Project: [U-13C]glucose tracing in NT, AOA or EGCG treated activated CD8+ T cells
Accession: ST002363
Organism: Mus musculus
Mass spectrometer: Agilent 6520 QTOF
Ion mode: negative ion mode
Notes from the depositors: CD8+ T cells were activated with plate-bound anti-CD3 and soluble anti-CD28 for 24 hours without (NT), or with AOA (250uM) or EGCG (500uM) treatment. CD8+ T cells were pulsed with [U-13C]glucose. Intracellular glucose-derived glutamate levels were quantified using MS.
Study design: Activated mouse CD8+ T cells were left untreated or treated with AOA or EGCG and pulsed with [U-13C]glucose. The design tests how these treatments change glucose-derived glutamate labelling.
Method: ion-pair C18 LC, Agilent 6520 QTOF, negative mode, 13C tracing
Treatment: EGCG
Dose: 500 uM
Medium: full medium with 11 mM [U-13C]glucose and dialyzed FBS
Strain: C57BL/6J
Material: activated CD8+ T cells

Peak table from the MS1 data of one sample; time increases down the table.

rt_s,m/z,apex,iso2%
376,1104.319,3.3e3,-
376,1138.310,3.3e3,-
376,798.371,2.2e3,-
376,1415.771,2.1e3,-
376,1104.818,1.9e3,-
376,934.851,1.7e3,-
376,1410.262,1.6e3,-
376,1002.836,1.6e3,-
376,1172.803,1.5e3,-
376,1036.827,1.4e3,-
376,1376.768,1.3e3,-
376,1274.792,1.2e3,-
376,1551.747,1.2e3,-
376,1240.788,1.2e3,-
376,1211.807,4.1e3,20
376,832.366,3.9e3,-
376,1347.783,2.5e3,-
376,934.842,1.9e3,-
376,900.856,1.8e3,-
376,1483.759,1.7e3,-
376,968.843,1.7e3,-
376,866.861,1.6e3,-
376,1070.823,1.6e3,-
376,1313.794,1.3e3,-
376,1206.797,1.3e3,-
376,832.866,1.2e3,-
376,1381.780,1.2e3,-
376,1144.323,1.1e3,-
376,1279.796,3.6e3,15
376,905.864,2.2e3,-
376,973.854,2.2e3,-
376,1245.807,1.4e3,-
376,1008.342,1.3e3,-
376,1154.841,2.9e3,22
376,1222.829,2.8e3,-
376,1290.816,1.9e3,-
376,1041.843,1.8e3,-
376,533.931,1.7e3,-
376,1358.798,1.7e3,-
376,1013.355,1.5e3,-
376,979.362,1.5e3,-
376,1426.786,1.4e3,-
376,1081.341,1.4e3,-
376,1183.326,1.1e3,-
376,1115.337,1.1e3,-
377,1086.852,3.4e3,-
377,1165.860,1.6e3,-
377,1233.849,1.5e3,-
377,945.371,1.2e3,-
377,1369.823,1.1e3,-
377,893.912,4.1e3,24
377,961.897,3.7e3,-
377,1029.886,3.0e3,-
377,1097.875,2.1e3,27
377,1040.908,1.6e3,-
377,110.984,1.3e3,-
377,1301.836,1.1e3,-
377,825.922,4.4e3,-
377,621.962,4.3e3,-
377,689.949,4.3e3,-
377,485.988,3.6e3,-
377,418.000,2.7e3,-
377,408.977,1.7e3,-
377,904.933,1.7e3,-
377,972.920,1.6e3,-
377,700.971,1.3e3,-
377,1108.894,1.3e3,-
377,340.992,1.2e3,-
377,186.088,2.7e3,-
377,768.959,1.6e3,-
377,183.963,1.5e3,-
377,632.986,1.4e3,-
378,119.036,2.5e3,-
378,1045.010,2.4e3,-
378,295.064,2.0e3,-
378,842.849,1.5e3,-
378,774.868,1.5e3,-
378,706.877,1.4e3,-
378,910.836,1.2e3,-
378,401.922,4.2e3,-
378,469.910,3.8e3,-
378,537.898,3.7e3,-
378,333.935,3.2e3,-
378,695.856,2.7e3,-
378,605.886,2.5e3,-
378,379.939,2.3e3,-
378,831.830,2.2e3,-
378,967.802,2.1e3,-
378,1035.794,2.0e3,-
378,899.818,1.9e3,-
378,1103.779,1.3e3,-
378,221.984,1.3e3,-
378,311.953,3.5e3,-
378,763.844,2.8e3,-
378,956.776,2.3e3,-
378,747.825,1.6e3,-
378,889.777,1.2e3,-
378,527.868,1.1e3,-
379,684.832,4.4e3,-
379,752.819,3.4e3,-
